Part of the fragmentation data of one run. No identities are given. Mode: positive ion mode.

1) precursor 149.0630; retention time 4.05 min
77.042(18)
78.045(2)
95.052(31)
96.057(3)
105.038(100)
106.039(10)
149.063(14)

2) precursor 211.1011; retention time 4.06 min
77.042(6)
95.052(12)
105.036(100)
106.040(6)
149.063(50)
150.067(5)

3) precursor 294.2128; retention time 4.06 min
79.057(4)
93.072(6)
95.088(5)
103.058(5)
105.072(100)
106.075(11)
121.071(5)
132.084(5)
145.104(8)
157.103(4)
179.123(4)
192.107(7)
197.016(7)
215.025(9)
216.179(16)
234.189(40)
276.202(12)
294.212(11)

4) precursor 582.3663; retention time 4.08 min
73.032(7)
80.059(11)
87.047(10)
89.063(57)
102.071(22)
124.083(25)
133.089(100)
146.098(8)
155.104(12)
177.117(24)
221.142(6)
246.985(9)
267.161(10)
337.112(13)
469.162(5)
487.177(9)
579.309(8)
580.360(7)

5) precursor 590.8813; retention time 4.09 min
80.057(7)
87.048(11)
89.062(68)
102.070(25)
103.042(5)
124.085(14)
131.071(7)
133.089(100)
144.081(9)
155.101(9)
166.094(8)
177.116(47)
178.120(5)
221.145(13)
233.084(5)
337.109(9)
383.216(5)
589.328(19)

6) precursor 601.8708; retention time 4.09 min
73.031(8)
80.058(9)
87.046(9)
89.063(66)
102.071(20)
103.042(6)
124.085(22)
131.072(9)
133.089(100)
144.081(9)
146.097(6)
155.105(13)
166.092(8)
175.099(6)
177.115(46)
188.106(7)
221.144(12)
365.146(7)

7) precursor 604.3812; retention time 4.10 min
73.033(9)
80.057(10)
87.047(11)
89.063(64)
102.072(24)
124.084(29)
133.089(100)
134.092(4)
146.097(10)
155.103(9)
175.101(4)
177.116(41)
221.145(5)
293.182(4)
337.110(5)
601.343(9)
601.840(5)
602.343(5)

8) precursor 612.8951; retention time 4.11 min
80.058(8)
87.047(7)
89.063(58)
102.071(10)
124.084(13)
133.089(100)
134.093(8)
144.079(10)
146.098(6)
155.103(10)
166.095(8)
175.098(6)
177.115(54)
188.109(7)
199.130(7)
221.144(10)
337.110(7)
611.346(26)

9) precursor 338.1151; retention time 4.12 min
105.035(37)
105.073(30)
121.067(57)
123.085(34)
133.105(33)
151.126(31)
177.140(32)
215.028(81)
235.155(30)
277.195(30)
318.213(99)
319.244(87)
320.238(32)
323.237(33)
336.195(66)
336.220(75)
336.258(80)
338.113(100)

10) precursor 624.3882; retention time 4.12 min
133.089(1)
393.979(2)
413.986(1)
415.981(1)
455.998(2)
476.004(2)
478.000(4)
540.018(10)
541.020(1)
558.030(4)
622.043(100)

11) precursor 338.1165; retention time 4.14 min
93.070(29)
119.091(32)
121.069(67)
137.102(36)
149.065(36)
195.151(29)
215.029(80)
249.204(38)
277.198(29)
293.191(40)
318.216(64)
318.252(75)
319.216(36)
319.245(33)
321.227(29)
336.224(97)
336.260(100)
338.118(99)

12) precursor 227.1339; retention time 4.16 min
79.058(36)
81.074(27)
91.058(29)
93.073(54)
95.052(26)
95.089(40)
105.037(100)
105.073(23)
107.052(29)
107.090(41)
117.072(27)
119.088(20)
121.070(23)
121.105(18)
135.121(61)
145.105(48)
149.065(79)
163.117(56)

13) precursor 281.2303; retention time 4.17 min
95.089(2)
105.037(3)
121.070(1)
123.098(2)
147.048(3)
151.129(2)
152.135(14)
153.141(2)
165.145(6)
166.150(2)
167.161(2)
235.223(14)
236.224(2)
261.212(5)
263.219(100)
264.224(14)
279.222(6)
281.230(65)

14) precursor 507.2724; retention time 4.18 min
86.100(13)
97.068(12)
109.070(13)
120.084(31)
133.064(12)
141.023(12)
233.170(40)
253.200(8)
261.167(21)
267.181(9)
271.213(22)
295.214(28)
296.217(10)
313.226(88)
314.228(32)
331.235(100)
332.238(25)
507.279(10)

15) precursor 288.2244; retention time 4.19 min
85.032(100)
86.035(4)
103.057(1)
105.038(2)
105.072(2)
107.052(1)
109.104(2)
121.068(4)
127.115(4)
129.082(1)
135.120(2)
139.126(2)
144.107(10)
166.128(1)
167.158(3)
229.150(11)
230.153(1)
288.224(16)

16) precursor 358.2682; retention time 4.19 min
85.032(40)
95.089(18)
105.037(93)
105.074(12)
119.089(11)
121.069(31)
137.103(11)
137.137(14)
144.106(17)
149.065(11)
149.100(11)
161.133(10)
163.080(100)
163.117(11)
221.170(31)
238.184(11)
239.182(12)
358.267(68)

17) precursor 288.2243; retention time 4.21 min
85.032(100)
86.035(5)
93.073(3)
95.089(3)
105.071(6)
107.088(3)
109.103(3)
117.073(4)
119.089(3)
121.069(9)
127.116(4)
132.086(4)
144.105(10)
145.107(5)
203.093(3)
229.149(9)
247.092(4)
288.221(13)

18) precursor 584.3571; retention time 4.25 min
89.064(11)
147.121(12)
159.121(20)
161.136(23)
175.153(10)
267.162(11)
319.251(19)
337.261(40)
338.265(25)
342.285(11)
354.287(100)
355.289(35)
372.300(82)
373.303(23)
390.316(16)
581.317(13)
581.375(24)
582.344(11)

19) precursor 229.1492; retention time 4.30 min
67.059(6)
91.057(10)
95.051(10)
95.090(7)
105.037(80)
105.071(12)
107.091(9)
119.088(12)
121.106(10)
129.072(11)
133.104(9)
147.121(12)
149.063(100)
150.067(11)
157.105(18)
175.116(9)
193.128(6)
215.031(7)

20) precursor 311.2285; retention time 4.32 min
85.031(10)
91.058(9)
93.074(11)
95.088(14)
105.036(49)
105.074(11)
107.089(22)
109.104(11)
119.089(11)
121.068(9)
123.084(17)
133.104(12)
135.121(16)
145.105(13)
149.064(100)
149.100(13)
291.217(12)
309.230(17)

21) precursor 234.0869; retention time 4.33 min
77.042(3)
91.057(10)
93.073(8)
95.052(6)
103.057(20)
105.038(3)
105.050(4)
105.073(2)
121.068(100)
122.072(4)
131.081(2)
215.031(4)

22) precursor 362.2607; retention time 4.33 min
91.057(10)
95.089(13)
97.104(13)
105.037(96)
105.072(9)
109.104(17)
121.067(39)
125.102(15)
131.088(11)
133.103(9)
149.063(10)
163.079(100)
164.081(13)
195.152(11)
343.240(9)
344.225(9)
346.245(22)
360.254(10)

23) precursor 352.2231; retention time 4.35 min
81.074(10)
105.073(11)
121.069(14)
133.106(9)
145.105(6)
149.063(7)
151.081(9)
259.124(8)
288.202(12)
291.129(9)
305.080(7)
316.198(38)
317.210(6)
333.214(17)
334.209(32)
335.223(6)
350.246(9)
352.225(100)

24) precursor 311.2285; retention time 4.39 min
93.073(13)
95.090(15)
105.036(47)
105.074(17)
107.089(18)
109.104(8)
119.089(11)
121.068(30)
125.099(10)
131.089(11)
133.105(13)
145.105(13)
147.119(16)
149.063(100)
149.100(16)
159.121(10)
171.121(9)
193.174(44)

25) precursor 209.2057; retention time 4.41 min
77.042(8)
95.053(13)
95.088(2)
96.069(3)
105.037(97)
105.072(3)
106.040(4)
109.079(7)
123.095(2)
129.074(2)
139.126(7)
149.063(55)
150.065(3)
152.134(58)
153.141(4)
165.143(8)
166.149(3)
209.206(100)

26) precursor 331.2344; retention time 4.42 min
93.074(2)
95.052(2)
95.089(2)
105.036(27)
105.073(3)
109.103(4)
119.090(2)
121.067(2)
131.087(2)
144.141(18)
145.105(2)
145.144(3)
149.063(100)
150.066(10)
156.083(3)
183.122(2)
198.151(2)
209.122(3)

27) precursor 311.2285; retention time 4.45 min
91.056(8)
93.073(7)
95.052(7)
95.089(9)
105.036(67)
105.073(10)
109.067(9)
119.090(10)
121.068(7)
121.104(7)
123.085(7)
131.089(14)
135.122(7)
145.104(11)
149.063(100)
197.020(7)
215.028(8)
291.202(9)

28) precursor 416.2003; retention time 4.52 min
91.058(7)
95.053(7)
99.047(8)
105.036(39)
121.067(10)
121.105(8)
145.052(7)
147.050(7)
149.063(100)
150.066(9)
163.079(7)
197.018(7)
215.026(14)
258.105(7)
296.107(34)
313.102(14)
399.117(10)
414.349(34)

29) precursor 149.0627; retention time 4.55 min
77.042(24)
95.052(31)
96.054(3)
105.038(100)
106.040(10)
149.063(19)

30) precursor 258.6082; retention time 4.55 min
77.042(3)
95.053(4)
105.036(100)
106.040(10)
133.020(2)
160.995(9)
163.079(37)
164.083(5)
179.005(19)
191.063(2)
193.021(2)
197.016(36)
198.019(2)
211.032(3)
215.027(45)
216.032(4)
229.043(3)
233.036(3)

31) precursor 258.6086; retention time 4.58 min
77.042(4)
95.052(6)
105.036(100)
105.073(3)
106.040(10)
115.009(2)
160.994(8)
163.079(38)
164.082(7)
179.005(20)
180.009(3)
197.015(36)
198.018(3)
211.030(3)
215.027(46)
216.029(4)
229.044(3)
233.038(3)

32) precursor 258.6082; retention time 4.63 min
77.042(3)
95.051(3)
105.036(100)
106.040(8)
112.994(3)
115.009(2)
131.005(2)
160.995(13)
163.079(36)
164.082(4)
179.005(31)
191.064(3)
197.016(53)
198.020(4)
207.058(2)
215.027(82)
216.030(7)
233.038(5)

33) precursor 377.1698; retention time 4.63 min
105.036(25)
145.073(9)
160.995(11)
179.005(25)
191.062(12)
197.016(45)
197.087(22)
198.020(5)
206.093(15)
209.073(10)
215.027(65)
216.030(5)
258.107(100)
259.109(5)
277.079(10)
295.091(57)
296.095(6)
313.102(28)

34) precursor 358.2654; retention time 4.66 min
67.057(6)
81.073(36)
85.031(12)
95.088(87)
96.090(6)
105.035(31)
105.073(6)
109.103(5)
137.136(100)
138.137(7)
144.105(22)
145.052(7)
145.105(6)
155.146(49)
161.136(5)
163.079(33)
299.192(9)
358.265(96)

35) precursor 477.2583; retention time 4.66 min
105.036(18)
106.040(2)
117.094(9)
123.046(2)
163.078(100)
164.082(12)
239.132(35)
240.135(5)
245.141(1)
261.114(2)

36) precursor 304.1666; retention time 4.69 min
105.036(26)
160.996(17)
179.005(45)
191.061(21)
197.016(58)
209.071(11)
215.027(100)
216.028(9)
229.081(15)
231.094(24)
247.089(39)
251.101(19)
269.112(49)
271.126(21)
287.121(61)
288.237(14)
289.186(9)
295.090(13)

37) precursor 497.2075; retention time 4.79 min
117.072(6)
131.088(2)
133.103(3)
157.104(2)
175.114(6)
176.117(2)
257.117(2)
259.098(68)
260.100(11)
261.113(100)
262.116(12)
317.141(6)
377.162(11)
437.185(16)
438.190(4)
464.288(3)
495.352(2)
497.207(18)

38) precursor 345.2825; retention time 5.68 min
85.029(100)
86.033(6)
95.086(3)
105.035(6)
109.102(1)
129.078(2)
133.027(1)
144.102(15)
145.103(2)
149.060(2)
163.075(6)
183.175(7)
201.184(1)
285.206(16)
286.210(3)
345.283(10)

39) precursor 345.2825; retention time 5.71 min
85.029(100)
86.033(5)
95.087(2)
105.033(8)
109.100(2)
129.079(2)
133.030(1)
144.102(15)
145.103(2)
147.116(1)
149.059(2)
163.075(7)
164.079(1)
183.174(7)
201.183(2)
285.206(18)
286.210(3)
345.283(11)

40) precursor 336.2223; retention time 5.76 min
91.054(33)
95.086(23)
105.071(46)
107.048(32)
109.065(22)
109.101(18)
119.084(31)
121.064(25)
131.086(30)
133.062(21)
133.102(22)
143.086(25)
145.065(21)
147.079(20)
163.113(20)
177.128(19)
318.242(19)
336.222(100)

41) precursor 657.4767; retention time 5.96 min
99.081(13)
117.091(61)
175.133(27)
227.129(22)
233.174(13)
247.084(19)
287.115(30)
295.225(13)
331.185(44)
335.218(40)
349.197(18)
351.183(36)
365.160(15)
369.194(100)
370.199(18)
387.204(46)
397.222(14)
617.333(15)

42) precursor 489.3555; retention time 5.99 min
105.033(35)
106.037(3)
149.059(58)
150.062(5)
179.001(3)
197.011(6)
215.021(9)
267.052(5)
285.063(9)
334.095(100)
335.098(9)
345.063(3)
371.078(13)
372.081(2)
389.088(9)
475.104(27)
476.108(8)
487.321(2)

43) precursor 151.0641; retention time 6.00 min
77.040(25)
78.043(3)
95.049(31)
96.053(3)
105.035(100)
106.038(17)
149.059(18)

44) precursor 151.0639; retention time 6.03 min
77.040(26)
78.043(3)
95.049(34)
96.053(3)
105.035(100)
106.038(15)
149.059(16)

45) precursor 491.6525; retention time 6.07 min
105.033(38)
106.037(3)
149.059(60)
150.062(6)
179.000(4)
197.011(7)
215.021(10)
267.052(6)
273.075(3)
285.062(8)
334.094(100)
335.097(13)
345.062(3)
371.078(13)
372.082(2)
389.088(9)
475.104(29)
476.107(8)

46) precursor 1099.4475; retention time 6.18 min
357.216(1)
417.238(1)
477.259(1)
478.261(1)
537.275(1)
538.284(1)
599.311(1)
859.364(1)
919.396(1)
920.390(1)
979.408(4)
980.404(2)
981.417(1)
1039.431(14)
1040.432(7)
1041.434(2)
1042.440(1)
1099.447(100)

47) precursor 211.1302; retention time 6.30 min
77.041(4)
79.054(3)
81.071(6)
91.055(8)
95.049(14)
105.033(100)
105.068(4)
106.036(4)
129.069(3)
131.085(3)
149.058(34)

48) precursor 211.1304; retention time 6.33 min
77.037(3)
79.055(3)
81.033(3)
95.050(10)
105.033(100)
106.038(7)
149.058(52)
150.060(6)

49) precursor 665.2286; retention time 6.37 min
333.200(1)
335.125(1)
335.216(1)
337.101(68)
337.231(1)
338.105(13)
339.108(2)
351.116(100)
352.120(22)
353.125(3)
367.175(1)
401.202(2)
663.420(2)

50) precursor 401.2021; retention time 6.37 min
91.055(4)
95.083(4)
105.033(17)
105.067(4)
107.082(4)
109.101(4)
147.078(4)
149.058(17)
159.121(5)
161.130(4)
163.072(9)
175.087(4)
215.019(6)
271.069(11)
289.075(10)
345.140(31)
399.300(14)
401.203(100)

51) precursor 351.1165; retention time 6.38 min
81.070(15)
93.069(19)
95.050(15)
95.085(17)
105.032(10)
105.070(9)
107.084(15)
109.102(10)
121.062(9)
133.098(10)
135.116(10)
147.118(8)
149.131(13)
151.110(22)
161.132(7)
163.111(8)
306.241(11)
351.116(100)

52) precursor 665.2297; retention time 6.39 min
133.085(2)
149.059(1)
333.197(6)
334.204(2)
335.215(1)
337.101(71)
337.233(1)
338.105(14)
339.105(2)
351.117(100)
352.119(27)
353.121(5)
353.205(1)
357.197(2)
367.174(3)
371.207(2)
401.202(2)
663.420(17)

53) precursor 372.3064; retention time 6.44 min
85.028(100)
86.032(6)
93.069(6)
95.085(5)
105.033(8)
107.084(5)
109.099(5)
119.085(3)
133.101(7)
144.100(15)
145.101(5)
149.058(25)
151.110(7)
157.099(4)
211.203(13)
278.212(4)
313.234(15)
372.307(66)

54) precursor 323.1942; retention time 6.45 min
95.085(2)
107.085(2)
109.004(10)
109.101(1)
135.115(2)
136.998(100)
138.002(3)
153.127(1)
155.008(12)
211.069(5)
305.242(1)

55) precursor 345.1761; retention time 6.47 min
95.086(4)
105.032(67)
105.070(5)
106.038(4)
121.064(20)
145.102(4)
147.115(5)
149.058(8)
163.073(57)
164.076(9)
170.187(6)
215.019(4)
215.041(7)
220.164(4)
233.052(20)
285.059(4)
289.115(45)
345.176(100)

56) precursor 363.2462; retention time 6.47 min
91.054(4)
105.032(6)
107.084(4)
109.101(4)
117.068(5)
119.085(6)
121.101(6)
129.068(5)
131.083(6)
133.063(9)
133.100(4)
145.064(8)
147.078(5)
157.100(5)
217.157(8)
245.150(6)
322.270(5)
363.246(100)

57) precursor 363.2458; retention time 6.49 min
91.054(6)
93.071(10)
105.031(8)
105.071(6)
107.047(6)
107.083(6)
117.069(5)
125.060(6)
131.084(6)
133.064(12)
143.084(5)
145.063(6)
147.078(6)
147.115(6)
217.156(10)
243.093(6)
361.233(7)
363.247(100)

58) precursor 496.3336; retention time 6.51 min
86.096(5)
104.106(23)
105.110(1)
124.998(6)
184.071(100)
185.074(6)
258.107(2)
261.108(1)
313.270(5)
478.323(3)
479.328(1)
496.334(17)

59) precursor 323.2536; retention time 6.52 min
79.054(7)
81.071(10)
93.069(14)
95.085(12)
98.983(43)
107.084(15)
109.003(8)
109.099(10)
110.982(21)
121.100(8)
135.115(19)
136.998(100)
138.977(65)
153.126(7)
155.008(9)
156.988(95)
213.050(9)
223.073(7)

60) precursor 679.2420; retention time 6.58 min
317.172(2)
333.198(10)
334.202(8)
335.185(13)
336.187(3)
337.100(100)
337.194(1)
337.230(2)
338.104(20)
339.107(3)
353.195(11)
354.199(3)
365.131(64)
366.134(17)
367.137(2)
659.315(5)
660.320(3)
677.327(5)

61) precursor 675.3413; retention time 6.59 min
163.073(2)
315.189(10)
316.193(2)
317.171(1)
333.199(100)
334.202(19)
335.186(8)
336.190(1)
337.100(40)
338.103(5)
353.195(7)
363.244(3)
365.130(62)
366.135(10)
367.136(1)
397.222(1)
659.319(3)
660.316(1)

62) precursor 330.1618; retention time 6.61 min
79.054(9)
81.069(7)
95.086(9)
105.032(69)
105.070(7)
107.084(10)
109.101(10)
125.095(8)
133.099(13)
145.098(8)
149.057(100)
151.109(8)
163.074(11)
178.998(7)
197.009(22)
215.020(31)
283.117(8)
315.191(7)

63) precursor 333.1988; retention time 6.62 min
79.055(4)
81.072(3)
89.060(3)
95.047(4)
95.085(4)
105.033(39)
106.036(5)
107.083(4)
119.085(3)
135.114(3)
147.116(3)
149.057(100)
150.060(9)
150.981(3)
178.999(4)
215.020(5)
315.190(4)
333.200(15)

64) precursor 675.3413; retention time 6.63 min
133.084(2)
149.057(2)
163.072(2)
277.213(1)
315.188(9)
316.190(2)
317.202(1)
333.199(100)
334.201(20)
335.210(6)
337.099(65)
338.103(6)
353.194(3)
363.210(1)
363.245(3)
365.130(83)
366.134(13)
659.313(2)

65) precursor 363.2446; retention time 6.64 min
91.053(4)
105.033(100)
106.036(20)
107.049(4)
109.104(3)
133.098(3)
160.989(4)
163.073(50)
164.077(25)
171.112(4)
179.000(7)
197.010(10)
215.020(15)
229.073(3)
317.208(3)
345.238(9)
361.229(4)
363.247(7)

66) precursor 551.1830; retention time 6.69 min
105.032(11)
149.058(100)
150.061(9)
163.073(1)
193.083(7)

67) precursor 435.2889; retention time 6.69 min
89.058(17)
101.094(7)
105.032(7)
107.068(9)
111.044(12)
127.073(5)
145.120(12)
149.131(5)
155.068(100)
156.071(7)
157.084(18)
163.130(19)
173.077(14)
217.104(9)
277.211(4)
293.207(7)
317.193(8)
417.331(5)

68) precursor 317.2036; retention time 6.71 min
95.049(1)
105.032(36)
106.036(3)
149.057(100)
150.061(9)
317.204(13)

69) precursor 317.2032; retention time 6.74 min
105.032(35)
106.037(4)
149.057(100)
150.061(12)
317.205(2)

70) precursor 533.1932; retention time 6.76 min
105.032(86)
106.036(7)
149.057(16)
163.073(100)
164.076(12)
178.999(4)
197.009(7)
215.019(12)
301.105(25)
362.122(67)
363.125(8)
381.095(13)
399.106(43)
400.108(10)
503.130(71)
504.134(23)
521.140(24)
522.144(9)

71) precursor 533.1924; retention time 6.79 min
105.032(77)
149.058(22)
163.073(100)
164.076(11)
197.008(7)
215.019(9)
301.104(27)
319.043(7)
362.122(68)
363.125(9)
381.094(12)
399.105(45)
400.108(12)
503.130(73)
504.133(23)
505.134(5)
521.140(22)
522.142(8)

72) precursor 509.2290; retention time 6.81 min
105.032(99)
106.036(8)
163.073(100)
164.075(14)
197.009(11)
209.061(5)
215.020(14)
240.086(5)
261.072(5)
301.104(31)
319.042(11)
362.121(84)
363.123(9)
381.094(13)
399.104(61)
400.108(13)
503.129(80)
504.131(28)

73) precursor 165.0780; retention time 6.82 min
77.039(24)
78.042(2)
95.048(32)
96.052(4)
105.034(100)
106.037(16)
163.072(2)

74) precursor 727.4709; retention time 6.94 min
87.046(13)
89.062(58)
102.070(20)
121.067(33)
124.083(22)
133.088(100)
144.079(11)
146.096(13)
147.083(14)
155.101(14)
165.093(19)
177.115(45)
221.141(11)
247.209(53)
291.235(39)
724.437(50)
724.940(42)
725.443(21)

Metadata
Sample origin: Homo sapiens
Instrument: maXis
Preparation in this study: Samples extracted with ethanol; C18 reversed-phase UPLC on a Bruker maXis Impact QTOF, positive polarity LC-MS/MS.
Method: C18 RP-UPLC maXis Impact positive mode
Material: feces
Clinical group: healthy late preterm infant
Keywords: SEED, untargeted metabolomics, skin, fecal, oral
